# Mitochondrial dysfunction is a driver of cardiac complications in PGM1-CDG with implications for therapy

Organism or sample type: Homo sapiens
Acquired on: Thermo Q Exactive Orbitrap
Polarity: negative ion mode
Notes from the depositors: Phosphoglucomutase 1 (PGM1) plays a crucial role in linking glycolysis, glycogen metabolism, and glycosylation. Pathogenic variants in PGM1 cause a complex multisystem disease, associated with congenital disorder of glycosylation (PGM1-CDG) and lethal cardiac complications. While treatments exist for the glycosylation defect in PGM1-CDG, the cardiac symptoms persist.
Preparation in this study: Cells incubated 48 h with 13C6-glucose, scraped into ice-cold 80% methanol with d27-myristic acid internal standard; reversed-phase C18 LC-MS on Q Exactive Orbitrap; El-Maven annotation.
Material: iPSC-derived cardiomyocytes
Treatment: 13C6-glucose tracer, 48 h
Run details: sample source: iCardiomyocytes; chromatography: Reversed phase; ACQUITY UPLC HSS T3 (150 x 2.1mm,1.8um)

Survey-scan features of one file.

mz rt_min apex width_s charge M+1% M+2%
216.160 26.56 2.4e6 11 1 11 -
154.087 26.56 1.4e6 98 - - -
345.247 26.56 1.3e6 18 - - -
282.199 26.56 4.8e5 19 - - -
236.129 26.57 2.0e6 17 1 13 -
241.192 26.57 6.1e5 16 - - -
236.165 26.59 8.6e5 18 - - -
316.168 26.59 4.8e5 14 - - -
167.108 26.59 4.3e5 14 - - -
325.201 26.60 1.8e6 13 1 20 -
316.249 26.61 2.1e6 13 1 21 -
702.517 26.61 2.0e6 7 1 52 -
320.222 26.61 1.2e6 17 - - -
256.228 26.61 9.2e5 16 - - -
435.248 26.61 4.5e5 11 - - -
313.249 26.61 4.4e5 25 - - -
576.422 26.62 9.4e5 14 - - -
347.233 26.62 6.7e5 31 - - -
232.170 26.62 4.4e5 9 - - -
276.160 26.63 1.0e7 10 1 17 -
625.434 26.63 5.6e5 7 - - -
176.144 26.63 4.3e5 9 - - -
697.538 26.64 2.8e6 9 1 47 14
480.217 26.64 9.5e5 14 1 28 -
575.418 26.65 2.7e6 15 - - -
384.241 26.65 8.6e5 7 1 24 -
629.465 26.65 8.1e5 10 1 39 -
436.282 26.65 7.1e5 13 - - -
494.396 26.65 5.4e5 11 - - -
349.262 26.65 4.7e5 13 - - -
281.195 26.66 7.5e6 18 - - -
294.170 26.66 2.3e6 25 - - -
259.137 26.66 9.1e5 14 - - -
393.275 26.66 7.4e5 20 - - -
356.243 26.69 8.7e5 28 - - -
319.202 26.69 6.1e5 10 - - -
283.202 26.69 4.5e5 25 - - -
373.270 26.70 1.3e6 19 - - -
113.061 26.71 4.6e5 143 - - -
266.212 26.72 7.7e6 14 1 18 -
300.217 26.72 2.2e6 20 - - -
326.233 26.73 1.0e7 16 1 19 -
140.108 26.73 1.6e6 15 - - -
384.242 26.73 6.7e5 8 - - -
306.171 26.73 6.5e5 16 - - -
186.150 26.75 2.2e6 2 - - -
200.166 26.75 1.8e6 22 - - -
258.207 26.75 1.6e6 3 - - -
172.134 26.75 9.1e5 2 - - -
409.270 26.75 8.9e5 16 - - -
130.087 26.75 5.1e5 46 - - -
306.207 26.76 8.3e6 10 1 17 -
256.192 26.76 3.1e6 11 1 15 -
327.228 26.76 1.4e6 16 1 21 -
281.223 26.77 1.2e7 15 1 18 -
128.108 26.77 2.5e6 21 1 8 -
380.244 26.77 6.4e5 17 - - -
508.376 26.77 4.8e5 19 - - -
655.480 26.77 4.4e5 6 - - -
340.248 26.77 4.3e5 16 - - -
312.290 26.78 1.2e7 16 1 20 2
212.166 26.78 1.1e7 15 1 13 -
356.207 26.78 1.9e6 17 1 22 -
317.199 26.78 1.0e6 13 - - -
302.189 26.78 5.9e5 18 - - -
525.355 26.79 5.4e5 14 - - -
342.300 26.79 4.7e6 14 1 22 -
358.223 26.79 2.9e6 20 1 21 -
379.223 26.79 5.3e5 12 - - -
227.165 26.80 6.0e5 14 - - -
374.218 26.81 9.1e5 27 - - -
260.186 26.82 1.1e6 26 - - -
317.223 26.82 4.3e5 12 - - -
313.213 26.83 4.2e6 13 - - -
373.234 26.83 8.2e5 20 - - -
257.187 26.83 7.4e5 14 - - -
423.322 26.85 6.5e5 21 - - -
493.365 26.85 5.3e5 18 - - -
295.239 26.86 1.1e6 21 - - -
453.370 26.87 9.4e6 18 1 29 -
414.305 26.87 8.5e5 24 - - -
314.216 26.87 6.9e5 13 - - -
116.929 26.88 9.7e6 33 - - -
395.291 26.88 4.3e6 34 1 23 -
325.249 26.88 4.0e6 15 1 21 -
115.077 26.88 2.0e6 14 - - -
324.217 26.88 1.3e6 28 - - -
311.234 26.88 8.4e5 29 - - -
301.205 26.88 7.7e5 12 - - -
429.325 26.88 6.3e5 12 - - -
393.348 26.90 6.7e6 18 - - -
357.275 26.91 1.2e6 18 1 24 -
428.313 26.91 4.3e5 20 - - -
290.197 26.92 3.0e6 13 1 17 -
397.307 26.93 2.0e6 17 1 27 -
337.285 26.93 2.0e6 17 1 22 -
275.186 26.93 1.9e6 17 1 15 15
265.181 26.93 1.1e6 16 - - -
394.352 26.94 1.6e6 21 - - -
125.097 26.94 1.4e6 23 - - -
